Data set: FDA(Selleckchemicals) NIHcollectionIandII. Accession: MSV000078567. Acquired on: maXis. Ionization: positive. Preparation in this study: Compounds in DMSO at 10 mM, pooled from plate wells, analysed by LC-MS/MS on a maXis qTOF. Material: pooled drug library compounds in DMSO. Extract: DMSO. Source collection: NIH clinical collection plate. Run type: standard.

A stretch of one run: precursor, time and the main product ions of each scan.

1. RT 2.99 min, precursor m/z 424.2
strong (>30%): 424.2
medium (5-30%): 138.6 221.0 240.9 300.0 300.1 300.1 301.1 304.7 305.7 310.0 316.1 324.1 332.4 341.2 343.2 351.1 351.1 352.1 363.1 364.1 365.1 379.1 408.1 409.1 424.2

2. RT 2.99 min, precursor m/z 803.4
strong (>30%): 402.2 403.2
medium (5-30%): 360.4 384.2 395.9 402.1 404.2 418.2 564.8 597.3
weak (<5%): 247.1 296.2 354.1 385.2 573.1 622.9

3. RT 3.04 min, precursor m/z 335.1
strong (>30%): 317.1 335.1
medium (5-30%): 108.0 121.1 139.7 170.1 174.9 180.2 186.1 186.1 198.1 199.1 202.1 211.1 247.1 254.1 274.1 275.1 277.0 278.1 278.6 286.1 289.1 293.7 303.1 306.1 325.0 335.5

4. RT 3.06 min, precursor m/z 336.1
strong (>30%): 336.1
medium (5-30%): 138.0 149.0 162.1 180.2 185.1 197.2 241.1 264.1 266.1 274.1 275.1 278.1 280.1 291.4 292.1 301.1 302.1 303.1 304.1 306.1 306.1 307.1 308.1 319.8 320.1 321.1 336.2

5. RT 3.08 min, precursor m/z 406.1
strong (>30%): 406.1
medium (5-30%): 192.1 222.0 254.0 388.1 403.2
weak (<5%): 132.1 138.1 152.8 164.1 175.1 189.4 190.1 200.0 210.1 213.1 217.1 223.0 256.0 261.1 299.1 306.1 320.0 343.1 362.6 368.0 385.2 389.1

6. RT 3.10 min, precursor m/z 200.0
strong (>30%): 200.0
medium (5-30%): 46.5 110.0 110.1 111.0 113.9 119.1 120.0 126.0 136.0 138.0 138.1 152.0 154.0 154.0 154.1 156.0 157.0 159.0 167.0 168.1 170.0 181.7 183.0 185.0 193.1 193.6 200.2

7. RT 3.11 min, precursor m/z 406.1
strong (>30%): 406.1
medium (5-30%): 94.6 121.7 175.1 190.0 192.1 193.1 202.1 221.1 222.0 223.0 254.0 260.1 292.5 299.1 320.0 324.2 349.2 362.9 388.1 396.0 403.2
weak (<5%): 70.8 180.0 237.0 301.1 308.1 323.0

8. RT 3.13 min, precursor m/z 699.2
strong (>30%): 699.2
medium (5-30%): 391.1 537.2 553.2
weak (<5%): 169.0 185.0 264.1 290.1 335.1 389.1 390.1 391.0 392.1 393.1 406.1 409.1 420.1 444.1 446.0 455.3 480.1 499.1 525.1 543.2 554.2 555.2 699.3 699.4

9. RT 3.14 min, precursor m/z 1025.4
strong (>30%): 264.1 349.1
medium (5-30%): 57.2 67.8 134.0 230.1 245.3 264.1 264.2 265.1 266.2 266.9 290.1 291.1 322.1 338.0 350.1 351.1 352.1 356.9 369.1 457.0 531.2 532.2 607.1 711.9 835.0 842.5

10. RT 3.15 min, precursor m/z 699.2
strong (>30%): 699.2
medium (5-30%): 97.1 390.1 391.1 392.1 432.0 485.1 537.2 553.2 554.1 568.5
weak (<5%): 129.1 169.1 226.0 322.1 403.6 408.2 416.5 439.6 440.9 462.1 533.2 539.1 606.8 615.8 658.2 698.9 699.0

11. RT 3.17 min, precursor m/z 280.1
strong (>30%): 260.2 280.1
medium (5-30%): 46.9 121.1 130.1 132.1 139.6 147.1 159.1 163.1 166.0 167.0 170.0 172.2 180.2 180.9 201.1 206.1 215.1 216.1 218.0 220.1 259.9 261.2 262.1 277.4 278.2
weak (<5%): 278.1

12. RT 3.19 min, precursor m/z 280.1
strong (>30%): 278.2 280.1
medium (5-30%): 121.1 147.1 215.1 260.2 261.2 262.1 277.2
weak (<5%): 112.7 136.8 163.0 163.1 167.0 168.9 178.1 180.2 184.9 217.0 228.6 231.9 239.0 247.4 257.9 262.1 280.2 280.2 280.3

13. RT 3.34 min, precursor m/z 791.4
strong (>30%): 381.1 399.1 791.4
medium (5-30%): 111.1 119.1 123.1 151.1 153.1 196.0 253.2 256.0 273.1 323.1 332.1 339.1 349.1 363.1 367.1 393.1 399.1 407.9 421.1 518.2 656.3 681.3 731.0 759.4 760.4

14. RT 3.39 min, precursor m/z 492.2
strong (>30%): 492.2
weak (<5%): 71.2 77.9 134.6 151.1 161.0 163.0 200.1 217.9 269.6 282.5 298.1 312.0 316.1 317.8 323.2 332.1 403.2 430.1 443.0

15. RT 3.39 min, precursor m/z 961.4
strong (>30%): 492.2 493.2 494.2
medium (5-30%): 495.2

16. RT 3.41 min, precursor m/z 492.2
strong (>30%): 492.2
medium (5-30%): 269.0
weak (<5%): 219.6 235.4 269.6 414.5 444.0 468.2 483.9 492.3 492.4

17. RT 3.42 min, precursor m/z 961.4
strong (>30%): 492.2
medium (5-30%): 493.2 494.2 495.2

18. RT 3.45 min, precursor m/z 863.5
strong (>30%): 422.2 423.2 863.4
medium (5-30%): 138.1 226.1 323.1 339.1 351.1 352.1 356.8 379.1 380.1 424.2 438.2 733.2 768.3 831.4 832.4 834.4
weak (<5%): 137.1 168.1 191.0 225.1 324.1 381.1 382.1 420.2 492.2

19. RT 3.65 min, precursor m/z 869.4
strong (>30%): 809.4 869.4
medium (5-30%): 567.3 597.3 692.3 697.3 708.3 723.4 724.4 768.3 777.4 810.4 811.4
weak (<5%): 612.2 613.2 624.3 654.3 670.3 693.3 698.3 709.3 710.3 724.2 724.3 778.4 783.4 838.4 866.4

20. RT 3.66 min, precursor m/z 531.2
strong (>30%): 313.1 314.1 369.1 370.1 531.2
medium (5-30%): 45.5 121.0 187.4 195.5 199.7 222.9 234.9 241.0 254.8 276.2 295.0 315.1 378.6 379.7 398.0 399.2 427.2 452.2
weak (<5%): 371.1

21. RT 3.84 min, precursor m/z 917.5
strong (>30%): 609.9 678.0 678.9 750.7 763.4 767.6 790.0 815.5 816.4 817.4 821.6 885.4 886.5 917.5

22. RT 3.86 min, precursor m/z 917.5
strong (>30%): 325.1 329.2 337.9 338.1 339.1 353.9 429.4 449.8 492.2 598.2 623.5 646.7 675.7 678.0 790.0 815.3 815.4 846.2 865.8 888.5 917.5
medium (5-30%): 885.5 886.4

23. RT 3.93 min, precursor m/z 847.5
strong (>30%): 813.4 814.4 815.4 845.4 847.4
medium (5-30%): 105.1 149.1 151.1 159.1 189.1 200.0 211.2 322.1 323.1 339.1 352.1 376.8 422.2 470.2 571.2 573.3 714.3 730.3 753.4 755.4 797.4 816.4 817.4

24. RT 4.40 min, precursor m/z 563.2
strong (>30%): 563.2
medium (5-30%): 153.1 154.1 156.1 164.1 193.1 197.8 218.1 250.1 260.1 288.9 292.1 294.1 311.1 312.1 353.1 374.4 404.2 421.2 423.2 424.2 425.2 448.9 469.2 474.8 477.1 503.0 563.3

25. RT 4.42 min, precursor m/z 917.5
strong (>30%): 121.9 323.2 412.0 546.0 566.0 678.0 715.3 748.7 790.0 815.4 866.8 886.5 887.5 917.5

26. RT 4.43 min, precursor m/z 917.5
strong (>30%): 151.1 314.1 370.9 406.2 473.2 551.0 586.5 593.1 678.0 730.3 730.4 747.7 756.8 789.9 790.0 798.4 805.3 806.7 815.4 816.4 831.2 847.5 848.7 872.6 885.4 917.5

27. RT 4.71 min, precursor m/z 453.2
strong (>30%): 453.2
weak (<5%): 128.0 194.1 289.9 304.0 318.8 373.4 420.6 420.9 425.5 442.2 451.2

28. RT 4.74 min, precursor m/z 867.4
strong (>30%): 453.2 454.2
medium (5-30%): 455.2
weak (<5%): 437.2 453.2 456.2

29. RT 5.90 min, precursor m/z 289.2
strong (>30%): 233.1 289.2
weak (<5%): 108.0 116.1 131.0 135.5 161.1 167.1 177.0 190.1 196.9 223.1 234.1 249.1 251.1 259.9 271.0 283.9 287.1

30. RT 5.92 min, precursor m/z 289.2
strong (>30%): 233.1 289.2
medium (5-30%): 85.8 106.1 177.0 229.1 233.1 242.4 245.2 287.1 287.5
weak (<5%): 67.0 145.1 173.9 220.9 233.1 251.1

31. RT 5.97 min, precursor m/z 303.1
strong (>30%): 303.1
medium (5-30%): 135.1 161.0 193.1 227.9 228.9 235.8 243.1 246.0 256.9 259.0 261.9 262.9 275.0 280.9 301.1 301.2 303.2 303.2

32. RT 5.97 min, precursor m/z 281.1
strong (>30%): 239.1 281.1
medium (5-30%): 137.0 165.1 168.1 183.1 240.1 241.1
weak (<5%): 57.2 66.6 130.9 157.1 165.0 194.4 199.0 208.3 211.1 220.1 221.1 245.2 254.0 279.2

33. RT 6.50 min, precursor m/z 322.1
strong (>30%): 276.1 322.1
medium (5-30%): 103.1 114.8 137.1 165.3 206.1 207.0 234.1 263.1 276.1 277.0 294.1 322.0 322.1 322.2 322.3
weak (<5%): 156.0 165.1 277.1 299.9 320.3

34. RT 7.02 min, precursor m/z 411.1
strong (>30%): 411.1
weak (<5%): 118.9 139.0 208.9 263.1 277.6 278.2 281.2 281.9 285.8 293.8 301.1 303.1

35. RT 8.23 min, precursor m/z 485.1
strong (>30%): 485.1
weak (<5%): 142.1 170.7 182.0 211.2 227.0 228.1 232.1 253.2 271.0 271.6 282.9 293.0 301.1 373.1 416.2 419.2 449.2 482.8 484.8 485.2 485.3

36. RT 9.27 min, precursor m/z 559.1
strong (>30%): 559.1
weak (<5%): 159.0 216.9 223.1 227.0 237.9 244.9 271.0 288.0 288.9 292.4 297.1 299.1 300.8 302.2 321.7 344.2 354.9 357.4 370.2 471.4 474.7 510.4 526.3 540.5 555.8 559.2 559.4

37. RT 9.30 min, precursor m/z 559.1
strong (>30%): 559.1
medium (5-30%): 559.4
weak (<5%): 116.8 155.0 159.0 180.6 220.9 227.0 230.9 249.4 288.9 293.1 355.1 362.9 377.8 394.1 424.9 430.9 434.2 449.7 476.5 525.8 528.1 553.1 555.4 559.3 559.5

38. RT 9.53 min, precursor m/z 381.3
strong (>30%): 381.3
medium (5-30%): 95.3 108.0 129.0 204.8 226.9 243.9 264.9 299.9 379.3 381.1

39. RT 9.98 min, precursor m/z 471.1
strong (>30%): 471.1
medium (5-30%): 116.1 128.1 165.0 172.1 197.1 223.3 286.0 291.2 389.6 471.3
weak (<5%): 98.2 153.0 201.0 208.1 225.6 268.0 270.0 294.9 306.2 336.9 433.3 435.3 438.8 462.9 467.8 469.3 469.4

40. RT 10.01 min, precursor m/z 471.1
strong (>30%): 471.1
medium (5-30%): 116.1 172.1
weak (<5%): 157.8 173.1 174.1 201.0 239.1 268.0 270.0 284.0 286.0 288.0 319.2 336.9 371.0 372.1 393.2 395.2 438.3 443.7 469.3 471.2 471.3

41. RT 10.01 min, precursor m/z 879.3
strong (>30%): 471.1 472.1 473.1
medium (5-30%): 128.1 172.1 286.0 412.7 474.1 475.1
weak (<5%): 116.1 117.1 150.6 172.1 251.3 254.9 268.0 269.0 352.9 395.2 430.9 432.2 466.9 473.3 476.1 566.9 742.7 770.9 825.2

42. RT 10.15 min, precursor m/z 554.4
strong (>30%): 554.4
medium (5-30%): 91.0 159.0 227.0 270.3 298.7 298.9 352.9 420.9 543.4 551.3 551.9 554.4 554.6
weak (<5%): 216.9 252.9 268.9 279.2 339.2 431.9 455.1 498.9 512.2 543.9 552.3 554.8

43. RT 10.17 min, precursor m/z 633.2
strong (>30%): 633.1
medium (5-30%): 159.0 227.0 294.9 362.9 430.9 499.9
weak (<5%): 90.7 228.0 237.2 263.1 269.0 361.1 366.9 431.9 436.9 469.3 482.4 495.2 498.9 516.9 546.1 563.9 598.4 630.3 631.4 633.0 633.4

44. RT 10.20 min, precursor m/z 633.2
strong (>30%): 633.2
medium (5-30%): 159.0 227.0 362.9 430.9
weak (<5%): 91.0 109.7 160.0 161.0 224.1 228.0 243.6 294.9 298.9 374.1 420.9 422.9 438.3 481.2 497.4 498.9 553.4 566.9 580.6 598.9 631.4 633.0 633.4

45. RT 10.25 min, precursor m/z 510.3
strong (>30%): 510.3
medium (5-30%): 172.1 227.0 243.9 306.9 329.2 329.3 358.3 373.7 374.9 378.9 440.1 445.1 449.3 469.3 470.3 471.1 482.3 499.7 499.9 500.8 507.5 507.9 510.0 510.2 510.3 510.5
weak (<5%): 444.9

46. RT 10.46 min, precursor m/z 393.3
strong (>30%): 393.3
medium (5-30%): 166.1 181.0 226.9 375.2 391.1 391.2 391.3 393.2

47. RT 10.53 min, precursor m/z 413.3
strong (>30%): 413.3
medium (5-30%): 75.0 159.0 171.0 189.0 218.9 271.1 333.9 345.9 372.2 410.3 411.2 411.3 411.4
weak (<5%): 371.2

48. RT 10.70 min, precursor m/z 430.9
strong (>30%): 227.0
medium (5-30%): 159.0 161.0 228.0 319.3 362.9
weak (<5%): 54.8 86.7 91.0 176.1 216.9 227.1 229.0 229.4 243.9 262.9

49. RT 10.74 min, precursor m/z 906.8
strong (>30%): 227.0
medium (5-30%): 159.0 294.9 362.9 430.9 498.9 566.9 625.1 634.9 635.9 702.9 703.9 704.9 770.9 771.9 838.8
weak (<5%): 64.5 242.9 303.0 363.9 370.9 431.9 441.8 506.8 684.8 701.0 716.3 906.8

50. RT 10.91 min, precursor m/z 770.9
strong (>30%): 159.0 227.0 498.9 566.9
medium (5-30%): 66.1 76.1 160.0 226.8 227.8 242.9 266.0 268.8 294.9 362.9 364.9 405.1 430.2 430.9 432.9 447.9 503.1 547.3 634.9 641.8 672.6 702.8 767.5 770.8

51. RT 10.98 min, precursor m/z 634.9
strong (>30%): 159.0 227.0 362.9 430.9
medium (5-30%): 88.4 91.0 141.0 157.9 227.9 235.1 237.4 293.0 294.9 295.9 363.9 422.9 431.9 432.0 497.4 498.9 566.9 568.9 599.4 606.3 632.3 634.6 634.8 634.9
